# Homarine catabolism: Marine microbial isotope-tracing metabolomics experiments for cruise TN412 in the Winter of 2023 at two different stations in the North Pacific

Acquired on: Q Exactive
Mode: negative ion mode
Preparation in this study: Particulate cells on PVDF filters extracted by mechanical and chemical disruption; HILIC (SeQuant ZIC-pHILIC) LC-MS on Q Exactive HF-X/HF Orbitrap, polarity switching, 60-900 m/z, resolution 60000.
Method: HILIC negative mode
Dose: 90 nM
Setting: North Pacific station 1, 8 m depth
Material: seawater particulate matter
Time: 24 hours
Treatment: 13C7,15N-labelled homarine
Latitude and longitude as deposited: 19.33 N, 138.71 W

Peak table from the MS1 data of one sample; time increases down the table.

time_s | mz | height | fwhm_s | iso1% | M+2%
931 | 184.007 | 7.4e4 | 4 | - | -
932 | 434.801 | 1.5e5 | 6 | 37 | 48
932 | 157.011 | 4.6e4 | 14 | - | -
933 | 326.848 | 9.2e4 | 8 | - | -
933 | 154.965 | 9.2e4 | 10 | - | -
933 | 325.850 | 8.7e4 | 7 | - | -
934 | 256.877 | 1.2e5 | 8 | - | -
934 | 276.866 | 7.4e4 | 8 | 39 | -
934 | 337.834 | 7.3e4 | 6 | - | -
934 | 283.638 | 4.3e4 | 335 | - | -
934 | 61.001 | 2.1e5 | 10 | - | -
938 | 76.969 | 1.2e5 | 171 | - | -
939 | 176.932 | 7.4e4 | 46 | - | -
939 | 186.958 | 5.0e4 | 7 | - | -
940 | 128.967 | 1.3e5 | 15 | - | -
943 | 248.905 | 4.2e4 | 17 | - | -
944 | 196.928 | 5.6e4 | 19 | - | -
948 | 106.040 | 3.6e5 | 8 | - | -
948 | 213.074 | 1.5e5 | 11 | - | -
948 | 61.002 | 1.2e5 | 6 | - | -
948 | 107.035 | 8.9e4 | 6 | - | -
948 | 132.056 | 6.4e4 | 12 | - | -
950 | 95.979 | 5.2e4 | 74 | - | -
951 | 194.930 | 1.6e5 | 46 | - | -
951 | 234.923 | 5.6e4 | 14 | - | -
951 | 215.009 | 4.4e4 | 32 | - | -
952 | 252.921 | 1.1e5 | 52 | - | -
953 | 61.017 | 2.4e5 | 9 | - | -
954 | 337.906 | 5.5e4 | 46 | - | -
954 | 117.018 | 4.7e4 | 20 | - | -
955 | 175.024 | 1.5e5 | 11 | - | -
955 | 105.045 | 4.9e4 | 18 | - | -
957 | 253.922 | 4.6e4 | 57 | - | -
961 | 61.026 | 4.4e4 | 23 | - | -
965 | 61.017 | 1.9e5 | 7 | - | -
965 | 109.040 | 1.4e5 | 5 | - | -
965 | 92.024 | 4.2e4 | 5 | - | -
966 | 107.035 | 2.1e5 | 4 | - | -
966 | 91.029 | 1.7e5 | 4 | - | -
966 | 132.056 | 1.2e5 | 5 | - | -
966 | 120.056 | 8.2e4 | 5 | - | -
969 | 90.970 | 4.0e5 | 15 | - | -
972 | 61.027 | 6.1e4 | 29 | - | -
979 | 141.000 | 8.5e4 | 21 | - | -
979 | 61.036 | 5.8e4 | 22 | - | -
979 | 234.872 | 7.5e4 | 17 | - | -
981 | 240.871 | 1.2e5 | 15 | - | -
981 | 214.080 | 1.1e5 | 14 | - | -
981 | 95.024 | 4.7e4 | 7 | - | -
981 | 99.019 | 4.2e4 | 17 | - | -
982 | 239.871 | 7.0e4 | 13 | - | -
983 | 109.040 | 2.0e5 | 6 | - | -
983 | 107.035 | 1.4e5 | 7 | - | -
983 | 238.870 | 8.4e4 | 12 | - | -
983 | 82.029 | 6.6e4 | 7 | - | -
983 | 242.873 | 6.0e4 | 10 | - | -
983 | 122.035 | 4.7e4 | 5 | - | -
983 | 111.055 | 4.5e4 | 31 | - | -
984 | 61.027 | 6.3e4 | 13 | - | -
985 | 90.970 | 3.9e5 | 18 | - | -
985 | 236.870 | 4.9e4 | 18 | - | -
986 | 61.017 | 2.0e5 | 6 | - | -
986 | 237.871 | 7.3e4 | 13 | - | -
988 | 61.017 | 1.6e5 | 14 | - | -
989 | 214.080 | 1.3e5 | 42 | - | -
989 | 237.124 | 5.0e4 | 46 | - | -
990 | 61.027 | 5.7e4 | 14 | - | -
995 | 90.970 | 3.7e5 | 9 | - | -
998 | 61.017 | 1.8e5 | 12 | - | -
1001 | 117.928 | 1.6e5 | 27 | - | -
1004 | 107.035 | 1.8e5 | 5 | - | -
1004 | 68.013 | 1.0e5 | 5 | - | -
1004 | 163.062 | 6.7e4 | 4 | - | -
1004 | 61.027 | 6.2e4 | 26 | - | -
1004 | 122.035 | 5.4e4 | 7 | - | -
1004 | 124.050 | 4.7e4 | 35 | - | -
1004 | 97.040 | 4.3e4 | 17 | - | -
1005 | 311.398 | 4.8e4 | 37 | - | -
1010 | 135.982 | 4.2e4 | 117 | - | -
1010 | 96.976 | 4.2e4 | 28 | - | -
1010 | 255.923 | 4.7e4 | 14 | - | -
1011 | 254.425 | 4.8e4 | 7 | - | -
1011 | 80.916 | 4.3e4 | 24 | - | -
1012 | 158.963 | 4.7e4 | 13 | - | -
1019 | 61.017 | 2.5e5 | 14 | - | -
1019 | 194.905 | 1.1e5 | 54 | - | -
1019 | 208.949 | 4.2e4 | 25 | - | -
1020 | 61.027 | 7.1e4 | 20 | - | -
1023 | 148.961 | 1.1e5 | 59 | - | -
1024 | 61.017 | 1.9e5 | 9 | - | -
1024 | 96.969 | 1.5e5 | 4 | - | -
1024 | 61.003 | 7.6e4 | 20 | - | -
1024 | 198.956 | 6.3e4 | 35 | - | -
1025 | 257.948 | 4.2e4 | 30 | - | -
1025 | 83.024 | 4.1e5 | 12 | - | -
1025 | 82.040 | 1.3e5 | 13 | - | -
1025 | 145.051 | 1.1e5 | 13 | - | -
1025 | 82.029 | 1.0e5 | 8 | - | -
1025 | 86.024 | 8.2e4 | 10 | - | -
1025 | 111.055 | 5.0e4 | 18 | - | -
1026 | 65.013 | 1.7e5 | 12 | - | -
1026 | 68.013 | 1.7e5 | 9 | - | -
1026 | 92.024 | 1.1e5 | 12 | - | -
1026 | 107.024 | 6.7e4 | 16 | - | -
1026 | 124.051 | 6.5e4 | 19 | - | -
1026 | 110.035 | 6.3e4 | 16 | - | -
1026 | 159.067 | 5.5e4 | 12 | - | -
1026 | 66.008 | 5.4e4 | 7 | - | -
1026 | 147.067 | 5.1e4 | 12 | - | -
1028 | 148.051 | 1.2e5 | 8 | - | -
1028 | 136.051 | 1.0e5 | 13 | - | -
1028 | 120.056 | 9.8e4 | 12 | - | -
1028 | 81.045 | 9.8e4 | 8 | - | -
1028 | 122.035 | 9.1e4 | 7 | - | -
1028 | 123.055 | 8.9e4 | 13 | - | -
1028 | 163.062 | 8.8e4 | 11 | - | -
1028 | 134.035 | 8.8e4 | 13 | - | -
1028 | 121.051 | 7.5e4 | 13 | - | -
1028 | 130.040 | 7.0e4 | 21 | - | -
1028 | 65.997 | 6.6e4 | 7 | - | -
1028 | 131.035 | 6.4e4 | 13 | - | -
1028 | 150.066 | 5.9e4 | 12 | - | -
1028 | 133.051 | 5.8e4 | 11 | - | -
1028 | 138.066 | 5.5e4 | 10 | - | -
1028 | 157.051 | 5.5e4 | 11 | - | -
1028 | 108.019 | 5.3e4 | 7 | - | -
1028 | 175.062 | 5.0e4 | 10 | - | -
1028 | 121.040 | 4.8e4 | 9 | - | -
1028 | 97.040 | 4.6e4 | 18 | - | -
1028 | 162.066 | 4.4e4 | 7 | - | -
1029 | 107.035 | 2.8e5 | 13 | - | -
1029 | 91.029 | 2.1e5 | 15 | - | -
1029 | 132.056 | 2.0e5 | 13 | - | -
1029 | 105.045 | 1.0e5 | 13 | - | -
1030 | 109.040 | 3.7e5 | 10 | - | -
1030 | 95.024 | 8.6e4 | 9 | - | -
1031 | 310.898 | 6.6e4 | 21 | - | -
1031 | 99.925 | 6.2e4 | 49 | - | -
1032 | 76.990 | 3.5e5 | 161 | - | -
1033 | 118.040 | 1.1e5 | 9 | - | -
1033 | 171.067 | 6.6e4 | 9 | - | -
1033 | 90.009 | 5.9e4 | 15 | - | -
1033 | 253.924 | 5.1e4 | 12 | - | -
1035 | 118.926 | 5.5e4 | 60 | - | -
1035 | 221.944 | 4.3e4 | 10 | - | -
1036 | 114.933 | 8.7e4 | 52 | - | -
1039 | 311.398 | 5.0e4 | 15 | - | -
1039 | 90.970 | 4.2e5 | 45 | - | -
1039 | 117.928 | 1.8e5 | 32 | - | -
1039 | 61.017 | 7.5e4 | 7 | - | -
1039 | 171.138 | 4.8e4 | 92 | - | -
1042 | 156.000 | 4.5e4 | 8 | - | -
1045 | 230.967 | 4.2e4 | 36 | - | -
1048 | 214.080 | 1.3e5 | 31 | - | -
1048 | 148.112 | 4.7e4 | 21 | - | -
1048 | 243.434 | 4.3e4 | 9 | - | -
1050 | 121.028 | 1.5e5 | 49 | - | -
1050 | 165.019 | 1.3e5 | 10 | - | -
1051 | 209.009 | 3.3e5 | 9 | 10 | -
1052 | 311.897 | 7.8e4 | 10 | - | -
1053 | 210.059 | 5.4e4 | 111 | - | -
1055 | 312.397 | 4.4e4 | 11 | - | -
1056 | 61.002 | 8.4e4 | 13 | - | -
1057 | 61.027 | 6.6e4 | 22 | - | -
1059 | 132.056 | 1.2e5 | 17 | - | -
1059 | 120.056 | 7.7e4 | 23 | - | -
1060 | 121.051 | 6.2e4 | 14 | - | -
1060 | 249.970 | 5.3e4 | 82 | - | -
1060 | 133.051 | 4.9e4 | 8 | - | -
1060 | 130.040 | 4.9e4 | 12 | - | -
1060 | 171.067 | 4.5e4 | 5 | - | -
1060 | 187.958 | 4.3e4 | 39 | - | -
1061 | 61.017 | 2.6e5 | 11 | - | -
1062 | 118.040 | 6.0e4 | 13 | - | -
1062 | 312.896 | 5.8e4 | 3 | - | -
1062 | 163.062 | 5.7e4 | 20 | - | -
1062 | 90.009 | 4.7e4 | 16 | - | -
1062 | 131.035 | 4.5e4 | 9 | - | -
1062 | 220.938 | 4.2e4 | 26 | - | -
1063 | 90.970 | 3.9e5 | 6 | - | -
1063 | 194.905 | 1.8e5 | 16 | - | -
1063 | 114.933 | 1.5e5 | 15 | - | -
1063 | 99.925 | 9.2e4 | 18 | - | -
1064 | 68.013 | 1.3e5 | 4 | - | -
1064 | 148.051 | 9.0e4 | 7 | - | -
1064 | 95.024 | 6.5e4 | 21 | - | -
1064 | 122.035 | 6.4e4 | 13 | - | -
1064 | 110.035 | 6.1e4 | 7 | - | -
1064 | 99.019 | 4.7e4 | 10 | - | -
1065 | 253.924 | 5.3e4 | 25 | - | -
1066 | 117.928 | 3.2e5 | 13 | - | -
1066 | 118.926 | 7.6e4 | 14 | - | -
1066 | 134.894 | 4.5e4 | 11 | - | -
1066 | 254.425 | 4.4e4 | 13 | - | -
1068 | 214.081 | 1.1e5 | 12 | - | -
1069 | 82.029 | 4.3e4 | 7 | - | -
1071 | 90.970 | 3.8e5 | 17 | - | -
1071 | 208.949 | 4.3e4 | 32 | - | -
1072 | 256.922 | 4.5e4 | 29 | - | -
1073 | 61.027 | 5.9e4 | 18 | - | -
1074 | 61.017 | 2.0e5 | 11 | - | -
1074 | 312.397 | 5.0e4 | 30 | - | -
1075 | 107.035 | 1.7e5 | 6 | - | -
1075 | 105.045 | 8.9e4 | 19 | - | -
1075 | 131.035 | 6.9e4 | 6 | - | -
1075 | 221.445 | 4.5e4 | 23 | - | -
1079 | 112.936 | 4.5e5 | 5 | - | -
1080 | 61.027 | 6.3e4 | 11 | - | -
1081 | 263.912 | 4.8e4 | 23 | - | -
1082 | 214.080 | 1.4e5 | 35 | - | -
1082 | 61.004 | 6.2e4 | 12 | - | -
1082 | 136.051 | 4.2e4 | 6 | - | -
1085 | 61.017 | 2.2e5 | 7 | - | -
1085 | 109.040 | 1.2e5 | 8 | - | -
1090 | 257.948 | 4.2e4 | 61 | - | -
1092 | 90.970 | 3.9e5 | 16 | - | -
1094 | 61.002 | 1.2e5 | 10 | - | -
1095 | 221.445 | 5.8e4 | 16 | - | -
1095 | 220.938 | 4.3e4 | 11 | - | -
1097 | 61.027 | 6.6e4 | 29 | - | -
1101 | 61.004 | 5.2e4 | 10 | - | -
1102 | 256.424 | 5.2e4 | 25 | - | -
1103 | 76.990 | 3.7e5 | 169 | - | -
1103 | 96.959 | 2.9e5 | 35 | - | -
1103 | 61.017 | 2.3e5 | 5 | - | -
1104 | 311.398 | 5.5e4 | 33 | - | -
1106 | 242.933 | 4.3e4 | 38 | - | -
1108 | 212.132 | 4.3e4 | 52 | - | -
1110 | 90.970 | 4.4e5 | 16 | - | -
1112 | 117.928 | 9.2e4 | 73 | - | -
1112 | 174.974 | 4.7e4 | 37 | - | -
1113 | 61.001 | 3.6e5 | 79 | - | -
1114 | 141.001 | 7.3e4 | 58 | - | -
1114 | 221.445 | 4.4e4 | 15 | - | -
1115 | 68.013 | 1.3e5 | 4 | - | -
1115 | 97.040 | 5.3e4 | 15 | - | -
1116 | 61.027 | 7.0e4 | 18 | - | -
1116 | 193.972 | 5.9e4 | 15 | - | -
1116 | 300.924 | 4.6e4 | 59 | - | -
1116 | 312.397 | 4.6e4 | 14 | - | -
1116 | 257.948 | 4.2e4 | 25 | - | -
1118 | 61.017 | 1.5e5 | 7 | - | -
1118 | 61.003 | 6.0e4 | 13 | - | -
1119 | 61.115 | 1.6e5 | 47 | - | -
1120 | 107.035 | 1.2e5 | 5 | - | -
1120 | 121.028 | 1.1e5 | 42 | - | -
1120 | 220.944 | 6.4e4 | 23 | - | -
1120 | 132.056 | 6.2e4 | 22 | - | -
1120 | 145.051 | 4.7e4 | 7 | - | -
1120 | 230.967 | 4.6e4 | 34 | - | -
1120 | 263.912 | 4.5e4 | 11 | - | -
1122 | 90.970 | 4.0e5 | 7 | - | -
1124 | 184.937 | 6.6e4 | 33 | - | -
1124 | 61.027 | 6.5e4 | 11 | - | -
1124 | 135.944 | 4.1e5 | 26 | - | -
1127 | 95.024 | 4.4e4 | 30 | - | -
1127 | 81.045 | 4.2e4 | 8 | - | -
1130 | 237.124 | 4.3e4 | 36 | - | -
1130 | 148.051 | 4.3e4 | 13 | - | -
1131 | 254.924 | 4.6e4 | 14 | - | -
1132 | 61.004 | 5.7e4 | 7 | - | -
1132 | 61.027 | 5.6e4 | 13 | - | -
1133 | 61.017 | 2.2e5 | 8 | - | -
1134 | 135.944 | 4.7e5 | 8 | - | -
1137 | 90.970 | 4.2e5 | 43 | - | -
1137 | 109.941 | 4.7e4 | 45 | - | -
1138 | 96.959 | 2.4e5 | 77 | - | -
1142 | 61.017 | 2.1e5 | 5 | - | -
1143 | 214.081 | 1.2e5 | 8 | - | -
1144 | 61.018 | 9.7e4 | 7 | - | -
1146 | 95.979 | 4.2e4 | 38 | - | -
1147 | 249.876 | 5.0e4 | 7 | - | -
1148 | 138.931 | 2.4e5 | 11 | - | -
1148 | 225.918 | 6.0e4 | 20 | - | -
1149 | 78.958 | 2.3e5 | 12 | - | -
1149 | 260.861 | 1.3e5 | 10 | - | -
1149 | 318.852 | 7.7e4 | 9 | - | -
1149 | 167.927 | 7.1e4 | 11 | - | -
1149 | 278.872 | 7.1e4 | 7 | - | -
1149 | 61.027 | 5.5e4 | 9 | - | -
1149 | 260.874 | 4.8e4 | 10 | - | -
1150 | 196.922 | 7.6e4 | 10 | - | -
1150 | 300.854 | 7.6e4 | 7 | - | -
1150 | 226.916 | 5.0e4 | 11 | - | -
1152 | 150.066 | 4.6e4 | 24 | - | -
1154 | 107.035 | 2.2e5 | 4 | - | -
1154 | 132.056 | 1.5e5 | 5 | - | -
1154 | 213.074 | 1.4e5 | 11 | - | -
1154 | 145.051 | 1.0e5 | 10 | - | -
1154 | 105.045 | 8.7e4 | 4 | - | -
1154 | 92.024 | 7.6e4 | 10 | - | -
1154 | 148.051 | 7.1e4 | 6 | - | -
1154 | 120.056 | 7.1e4 | 8 | - | -
1154 | 133.051 | 6.9e4 | 10 | - | -
1154 | 171.067 | 5.1e4 | 8 | - | -
1154 | 93.008 | 4.9e4 | 8 | - | -
1154 | 134.035 | 4.7e4 | 23 | - | -
1154 | 163.062 | 4.3e4 | 26 | - | -
1155 | 136.051 | 8.6e4 | 5 | - | -
1155 | 81.045 | 4.3e4 | 22 | - | -
1158 | 61.004 | 5.0e4 | 5 | - | -
1161 | 61.027 | 6.2e4 | 28 | - | -
1163 | 256.922 | 4.2e4 | 22 | - | -
1164 | 61.017 | 2.0e5 | 7 | - | -
1165 | 180.958 | 4.2e4 | 17 | - | -
1166 | 61.017 | 1.4e5 | 17 | - | -
1166 | 311.398 | 4.3e4 | 13 | - | -
1168 | 312.397 | 4.2e4 | 17 | - | -
1174 | 94.979 | 4.8e5 | 8 | - | -
1179 | 61.027 | 4.8e4 | 16 | - | -
1180 | 61.003 | 6.9e4 | 12 | - | -
1180 | 174.974 | 4.3e4 | 22 | - | -
1181 | 61.004 | 4.6e4 | 12 | - | -
1185 | 111.055 | 4.5e4 | 26 | - | -
1185 | 254.425 | 4.3e4 | 7 | - | -
1186 | 82.029 | 7.3e4 | 11 | - | -
1186 | 81.045 | 5.3e4 | 15 | - | -
1187 | 107.035 | 1.3e5 | 8 | - | -
1187 | 61.036 | 6.6e4 | 100 | - | -
1187 | 145.051 | 5.5e4 | 11 | - | -
1188 | 210.059 | 4.2e4 | 24 | - | -
1189 | 106.040 | 4.4e5 | 14 | - | -
1189 | 158.925 | 5.6e4 | 12 | - | -
1191 | 61.027 | 6.3e4 | 27 | - | -
1192 | 220.938 | 4.7e4 | 15 | - | -
1193 | 90.970 | 4.2e5 | 31 | - | -
1194 | 61.017 | 2.2e5 | 10 | - | -
1194 | 318.858 | 5.1e4 | 13 | - | -
1195 | 61.115 | 1.3e5 | 11 | - | -
1195 | 178.915 | 4.8e4 | 10 | - | -
1198 | 214.080 | 1.6e5 | 161 | - | -
1199 | 140.965 | 1.1e5 | 264 | - | -
1200 | 242.933 | 5.9e4 | 35 | - | -
1200 | 129.055 | 4.6e4 | 77 | - | -
1201 | 141.001 | 7.7e4 | 68 | - | -
1201 | 136.051 | 7.1e4 | 6 | - | -
1201 | 124.051 | 6.7e4 | 12 | - | -
1201 | 148.051 | 5.8e4 | 8 | - | -
1201 | 122.035 | 5.8e4 | 8 | - | -
1201 | 134.035 | 5.7e4 | 7 | - | -
1201 | 95.024 | 5.7e4 | 23 | - | -
1201 | 163.061 | 5.0e4 | 11 | - | -
1201 | 97.040 | 4.9e4 | 24 | - | -
1211 | 116.927 | 4.0e5 | 47 | - | -
1212 | 310.898 | 5.6e4 | 17 | - | -
1212 | 221.943 | 4.5e4 | 29 | - | -
1218 | 254.924 | 4.6e4 | 77 | - | -
1218 | 221.937 | 4.3e4 | 13 | - | -
1219 | 61.115 | 1.4e5 | 17 | - | -
1220 | 61.027 | 6.4e4 | 17 | - | -
1220 | 184.007 | 5.0e4 | 109 | - | -
1222 | 121.028 | 1.3e5 | 117 | - | -
1222 | 220.944 | 6.7e4 | 18 | - | -
1222 | 311.398 | 4.6e4 | 24 | - | -
1225 | 90.970 | 4.0e5 | 35 | - | -
1225 | 221.445 | 4.9e4 | 10 | - | -
1227 | 61.115 | 1.5e5 | 20 | - | -
1227 | 212.017 | 4.5e4 | 73 | - | -
1228 | 213.074 | 1.3e5 | 7 | - | -
1228 | 310.898 | 6.2e4 | 16 | - | -
1228 | 141.000 | 7.5e4 | 22 | - | -
1229 | 107.035 | 2.6e5 | 5 | - | -
1229 | 68.013 | 2.0e5 | 4 | - | -
1229 | 92.024 | 1.5e5 | 4 | - | -
1229 | 136.051 | 1.2e5 | 5 | - | -
1229 | 82.029 | 1.1e5 | 5 | - | -
1229 | 122.035 | 1.0e5 | 4 | - | -
1229 | 131.035 | 6.1e4 | 11 | - | -
1229 | 163.062 | 5.2e4 | 9 | - | -
1229 | 111.055 | 4.7e4 | 28 | - | -
1229 | 133.051 | 4.6e4 | 9 | - | -
1229 | 97.040 | 4.5e4 | 16 | - | -
1230 | 61.017 | 2.3e5 | 6 | - | -
1230 | 61.001 | 1.3e5 | 7 | - | -
1236 | 61.004 | 5.6e4 | 18 | - | -
1238 | 208.949 | 4.5e4 | 44 | - | -
1241 | 61.017 | 1.6e5 | 8 | - | -
1242 | 90.970 | 4.6e5 | 18 | - | -
1242 | 135.982 | 4.7e4 | 77 | - | -
1244 | 61.027 | 5.8e4 | 22 | - | -
1245 | 253.924 | 4.2e4 | 68 | - | -
1249 | 191.975 | 1.6e5 | 261 | - | -
1250 | 94.979 | 4.7e5 | 190 | - | -
1251 | 92.024 | 1.8e5 | 5 | - | -
1251 | 82.029 | 1.4e5 | 7 | - | -
1251 | 311.897 | 6.0e4 | 18 | - | -
1253 | 137.046 | 4.4e4 | 5 | - | -
1255 | 120.056 | 4.8e5 | 7 | - | -
1255 | 145.051 | 4.8e5 | 7 | 6 | -
1255 | 136.051 | 4.7e5 | 7 | - | -
1255 | 105.045 | 4.5e5 | 7 | - | -
1255 | 148.051 | 4.2e5 | 7 | - | -
1255 | 82.029 | 4.2e5 | 6 | - | -
1255 | 107.024 | 3.4e5 | 5 | - | -
1255 | 90.009 | 3.2e5 | 5 | - | -
1255 | 118.040 | 3.1e5 | 7 | - | -
1255 | 163.062 | 3.1e5 | 8 | - | -
1255 | 66.008 | 3.1e5 | 7 | - | -
1255 | 130.040 | 2.9e5 | 7 | - | -
1255 | 95.024 | 2.9e5 | 7 | - | -
